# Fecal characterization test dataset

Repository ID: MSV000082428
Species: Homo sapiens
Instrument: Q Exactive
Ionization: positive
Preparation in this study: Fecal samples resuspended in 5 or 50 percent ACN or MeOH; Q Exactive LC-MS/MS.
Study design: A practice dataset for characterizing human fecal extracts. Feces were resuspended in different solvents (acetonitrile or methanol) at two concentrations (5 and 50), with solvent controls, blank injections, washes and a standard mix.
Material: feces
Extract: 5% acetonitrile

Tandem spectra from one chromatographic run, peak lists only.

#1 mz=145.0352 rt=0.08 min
84.9598=40
97.0079=9
102.9703=7
121.9661=14
122.0193=100

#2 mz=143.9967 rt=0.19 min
56.9652=3
84.9598=100
97.0076=7
102.9702=23
120.0236=22
120.9809=9
121.9662=3
122.0193=20

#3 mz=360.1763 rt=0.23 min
90.9768=14
103.1084=5
134.0192=9
170.8714=6
185.9598=9
191.0400=26
191.0770=100
214.0071=10
219.0830=9
231.0023=10
243.1698=8
245.9830=27
246.0339=12
252.0028=6
292.0414=7
292.9381=6
316.0767=6
337.0264=7

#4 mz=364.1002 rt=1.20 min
70.0655=11
86.0351=5
86.0964=5
130.0855=5
268.1259=6
289.9563=5
364.1002=100

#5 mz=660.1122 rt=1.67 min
238.0382=11
246.0054=7
256.0486=8
264.0176=100
265.0200=3
282.0281=95
283.0310=4
453.0602=91
454.0616=7
471.0716=5

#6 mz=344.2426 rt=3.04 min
60.0448=5
69.0701=4
70.0653=19
72.0810=7
79.0542=4
83.0858=5
84.0808=17
86.0964=44
95.0856=5
99.0805=5
100.1120=44
107.0856=5
109.1012=7
111.0802=7
116.0704=5
123.0806=4
131.0858=5
137.0962=4
140.1075=24
154.1225=14
155.1063=5
158.1176=69
172.1332=100
173.1355=4
183.0280=4
188.0343=5
204.0655=7
208.1330=7
226.1438=16
244.1542=96
245.1575=7
270.2062=6
308.2221=13
316.0787=10
326.2334=24
344.2478=54

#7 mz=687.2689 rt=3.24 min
70.0604=2
70.0653=12
82.0660=2
86.0965=5
118.8574=2
120.0805=3
141.8855=2
162.0543=4
180.1011=3
317.2060=3
343.1649=100
344.1693=11
395.0220=3
450.2022=4
462.1966=3
464.2180=21
465.2281=9
466.2313=11
559.3713=3
563.2847=3
589.3041=18
590.3033=4
641.8870=3

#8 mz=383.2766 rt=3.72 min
72.0811=4
147.0441=13
218.1178=3
235.1438=3
259.1446=3
273.1595=11
301.1542=100
302.1576=17
365.1942=2
383.2774=58

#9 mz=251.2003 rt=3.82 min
55.0547=13
67.0546=82
69.0702=16
71.0494=13
79.0543=16
81.0700=100
83.0859=11
85.0648=9
91.0544=12
93.0701=47
95.0490=12
95.0855=90
97.0648=13
105.0696=14
107.0854=35
109.0647=16
109.1013=70
119.0855=29
121.1009=58
123.0804=11
123.1167=43
131.0854=36
133.1013=24
135.0802=15
135.1167=32
145.1013=27
147.1168=12
149.0964=13
149.1327=25
159.1170=25
173.1329=12
187.1479=10
215.1794=33
233.1535=15
233.1893=23
251.1986=61

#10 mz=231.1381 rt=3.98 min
55.0548=20
57.0703=5
61.0110=6
65.0060=4
67.0545=9
69.0702=25
79.0543=7
81.0701=20
83.0857=46
91.0542=8
93.0699=11
95.0855=4
97.0649=5
97.1011=16
105.0698=7
107.0856=13
109.1012=4
119.0856=13
121.1011=8
123.1167=6
129.0700=6
131.0854=12
143.0853=9
145.1013=7
147.1169=8
149.1328=8
157.1017=7
159.0806=23
171.1163=5
185.1325=13
187.1118=7
189.1273=3
203.1461=11
213.1276=24
213.1633=4
231.1400=100

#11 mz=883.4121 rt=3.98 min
72.0811=13
137.0598=23
169.0970=3
179.0696=3
201.0544=15
250.1437=11
256.0602=15
263.0700=3
267.1704=4
291.0652=15
298.1069=17
315.1337=16
323.0914=100
324.0948=10
422.1598=13
439.1868=21
493.1994=3
589.2539=3
617.2476=8

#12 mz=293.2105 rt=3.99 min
55.0547=10
67.0546=17
69.0702=11
71.0857=15
79.0544=12
81.0336=8
81.0700=23
83.0856=10
85.0650=8
91.0544=13
93.0700=17
95.0492=34
95.0856=25
99.0805=10
105.0700=12
107.0857=16
109.1011=14
119.0855=13
121.1012=11
123.0795=7
131.0851=9
133.1013=13
135.1165=9
137.0598=16
137.0959=11
145.1012=12
147.1165=9
149.0959=14
151.1118=100
159.1167=9
163.1118=14
165.1276=10
177.1282=13
274.2138=8
275.2001=30
293.2086=72

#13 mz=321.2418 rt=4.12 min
67.0546=23
69.0702=39
81.0701=97
83.0493=22
85.0650=23
91.0545=13
93.0701=41
95.0491=46
95.0856=81
105.0698=30
107.0855=45
109.0647=38
109.1014=83
111.0805=28
115.0390=35
119.0856=42
121.1014=56
123.1171=89
125.0595=14
125.0960=23
130.0651=13
133.1010=33
135.0803=14
135.1169=34
137.0962=24
137.1326=41
145.1012=23
147.1168=38
159.1173=23
163.1115=14
165.0912=14
165.1279=13
261.1022=59
303.1593=13
303.2313=59
321.2444=100

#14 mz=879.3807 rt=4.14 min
72.0810=4
145.0284=24
177.0546=100
178.0582=4
201.0545=3
248.1278=5
256.0607=4
291.0648=7
298.1078=3
323.0912=28
411.1922=6
439.1860=16

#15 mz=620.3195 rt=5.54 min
230.0423=100
231.0459=3
413.2660=11
620.3200=12

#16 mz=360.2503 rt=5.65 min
67.0547=1
70.0657=2
81.0701=2
83.0218=1
105.0700=1
135.1179=1
141.9946=1
191.2042=1
312.2899=2
341.2089=1
360.2535=100

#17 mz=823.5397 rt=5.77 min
80.9287=3
91.9101=4
93.8995=3
120.8527=3
339.1201=4
395.2270=4
413.2363=42
429.2278=5
430.2310=5
431.2448=65
432.2464=4
447.2453=6
448.2452=8
449.2562=100
450.2593=6
467.2668=16

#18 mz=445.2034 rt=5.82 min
81.0699=11
83.0855=10
95.0855=12
135.1169=12
149.0960=9
151.0755=10
173.1319=7
186.8149=7
240.0415=7
425.1764=11
426.3408=10
435.9557=7
445.2024=100

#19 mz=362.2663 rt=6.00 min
56.0362=65
341.2513=100
346.1821=83

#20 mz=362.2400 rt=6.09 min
51.0394=60
69.0701=100

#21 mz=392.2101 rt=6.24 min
55.0548=2
86.0960=3
109.0998=3
269.1427=3
307.1935=31
325.2046=55
329.1993=4
333.1740=6
343.2177=5
351.1837=95
352.1886=11
369.1947=100
370.1975=15

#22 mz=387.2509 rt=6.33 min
53.9211=4
69.8885=5
73.9253=4
85.0284=11
105.0695=5
126.8852=5
266.9684=5
387.2498=100

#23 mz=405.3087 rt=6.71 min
56.0500=8
119.0841=7
122.8298=6
123.9089=6
166.0531=32
264.0420=7
311.2580=8
340.2863=9
341.2875=9
405.3096=100

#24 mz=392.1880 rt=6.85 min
81.0700=3
227.7675=2
321.1520=11
331.1376=3
333.1501=3
336.6507=2
349.1447=4
351.1613=100
352.1655=7
369.1727=12
370.1719=3

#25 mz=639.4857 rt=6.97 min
321.2096=43
321.2455=2
322.2145=2
339.2209=100
340.2246=7
357.2313=59
358.2323=2
375.2415=5
639.4886=10

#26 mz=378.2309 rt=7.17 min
92.1173=2
337.2051=56
338.2060=3
355.2155=100
356.2200=8
373.2263=11
378.2342=3

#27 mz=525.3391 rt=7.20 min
238.1996=5
257.8111=5
525.3403=100

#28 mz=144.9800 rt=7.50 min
62.9294=21
103.9554=10
121.9661=100
144.9822=5

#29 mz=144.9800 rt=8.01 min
62.9295=19
103.9555=10
121.9662=100
144.9822=6

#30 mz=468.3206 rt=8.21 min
96.0674=1
172.0496=7
173.0571=2
191.8323=1
213.0882=5
304.1485=1
319.2602=22
320.2633=1
468.3206=100

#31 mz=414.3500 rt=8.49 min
57.0701=3
68.9137=3
69.0702=5
81.0697=3
87.9769=4
150.0674=25
151.0753=100
177.0915=15
189.0908=5
191.1071=38
205.1228=8
319.1068=5
333.1308=4
414.3470=54

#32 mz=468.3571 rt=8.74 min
59.0202=1
186.0652=15
305.2813=12
346.0379=2
468.3572=100

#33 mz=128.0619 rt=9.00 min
54.0174=4
59.0608=9
82.0651=10
85.0067=9
86.0603=8
86.9414=6
87.0191=10
88.0759=9
104.9510=5
128.0620=100

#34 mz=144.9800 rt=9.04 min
62.9294=20
103.9555=10
121.9661=100
144.9820=5

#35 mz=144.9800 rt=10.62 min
62.9294=20
103.9555=11
121.9661=100
122.9646=2
144.9827=4

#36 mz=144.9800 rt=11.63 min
62.9294=20
103.9556=11
121.9661=100
144.9823=5

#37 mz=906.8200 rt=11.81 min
90.9765=45
108.1052=4
158.9642=63
226.9516=100
362.9255=18
401.3602=4
430.9144=5
513.6835=4
639.3959=4
701.1649=4
720.2237=4
